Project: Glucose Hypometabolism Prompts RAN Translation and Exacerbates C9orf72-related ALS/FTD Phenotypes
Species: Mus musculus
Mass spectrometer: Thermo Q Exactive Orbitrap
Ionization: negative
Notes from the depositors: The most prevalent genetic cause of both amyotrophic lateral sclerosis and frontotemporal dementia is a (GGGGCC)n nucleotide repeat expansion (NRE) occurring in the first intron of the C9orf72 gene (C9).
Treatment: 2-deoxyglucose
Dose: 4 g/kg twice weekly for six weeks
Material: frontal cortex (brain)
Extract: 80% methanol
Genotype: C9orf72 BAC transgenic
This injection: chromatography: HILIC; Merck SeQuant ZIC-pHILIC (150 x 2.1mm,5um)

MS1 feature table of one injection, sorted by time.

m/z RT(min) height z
239.023 12.87 3.1e4 -
234.158 12.87 2.8e4 -
435.119 12.89 2.0e5 1
283.987 12.89 8.0e4 -
314.065 12.89 7.8e4 -
484.987 12.89 6.6e4 -
459.031 12.89 3.3e4 -
532.841 12.89 3.1e4 -
160.025 12.91 1.9e5 -
549.052 12.91 1.5e5 1
417.020 12.91 6.3e4 -
446.976 12.91 5.4e4 -
474.812 12.91 3.3e4 -
326.934 12.91 2.9e4 -
229.954 12.91 2.8e4 -
497.055 12.91 2.8e4 -
319.043 12.93 2.6e5 1
454.838 12.93 3.9e4 -
434.864 12.93 3.7e4 -
394.846 12.96 1.5e5 1
170.997 12.96 1.3e5 -
190.036 12.96 3.4e4 -
274.954 12.96 2.8e4 -
352.890 12.98 1.0e5 -
125.900 12.98 5.9e4 -
274.872 12.98 5.7e4 -
331.984 12.98 4.2e4 -
256.910 12.98 4.1e4 -
236.903 13.00 1.2e5 -
119.039 13.00 3.9e4 -
220.046 13.00 3.6e4 -
356.861 13.00 3.3e4 -
523.057 13.02 9.6e4 -
374.847 13.02 8.0e4 -
272.924 13.02 4.8e4 -
296.869 13.02 4.3e4 -
251.052 13.02 3.9e4 -
410.868 13.02 3.5e4 -
122.025 13.04 2.2e5 -
255.913 13.04 5.5e4 -
350.901 13.04 5.0e4 -
315.879 13.04 4.6e4 -
390.955 13.04 4.0e4 -
161.009 13.04 3.9e4 -
346.948 13.04 3.2e4 -
313.004 13.04 3.1e4 -
328.937 13.04 2.9e4 -
240.018 13.06 2.2e5 -
312.891 13.06 1.1e5 -
392.857 13.06 7.2e4 -
332.890 13.06 7.1e4 -
272.883 13.06 3.5e4 -
330.953 13.06 3.3e4 -
242.991 13.06 3.0e4 -
260.976 13.06 2.8e4 -
252.924 13.09 2.7e5 -
234.914 13.09 1.4e5 -
330.902 13.09 1.0e5 1
336.887 13.09 4.7e4 -
348.912 13.09 3.7e4 -
169.098 13.09 3.5e4 -
280.910 13.09 3.2e4 -
316.877 13.09 2.7e4 -
298.931 13.09 2.7e4 -
194.906 13.11 1.1e5 -
398.955 13.11 5.3e4 -
358.887 13.11 3.3e4 -
369.010 13.11 3.3e4 -
202.943 13.11 3.3e4 -
436.965 13.11 2.8e4 -
245.012 13.11 2.7e4 -
338.989 13.13 3.8e5 1
271.034 13.13 1.1e5 -
210.008 13.13 4.8e4 -
449.034 13.13 3.8e4 -
200.943 13.13 2.7e4 -
127.004 13.15 6.8e4 -
372.971 13.15 2.7e4 -
71.014 13.17 1.6e5 -
272.947 13.17 1.1e5 -
308.968 13.17 5.9e4 -
215.994 13.17 5.1e4 -
155.071 13.19 4.0e4 -
271.045 13.19 3.6e4 -
89.028 13.19 3.4e4 -
133.056 13.21 3.3e5 -
132.972 13.21 2.2e5 -
229.023 13.21 6.0e4 -
167.035 13.21 4.8e4 -
558.004 13.21 4.5e4 -
315.957 13.23 8.5e4 -
482.010 13.23 6.8e4 -
163.040 13.23 6.1e4 -
237.981 13.23 2.8e4 -
238.977 13.26 1.5e5 -
171.139 13.26 1.1e5 -
162.020 13.26 9.3e4 -
216.013 13.26 8.7e4 -
247.166 13.26 7.7e4 -
303.012 13.26 6.7e4 -
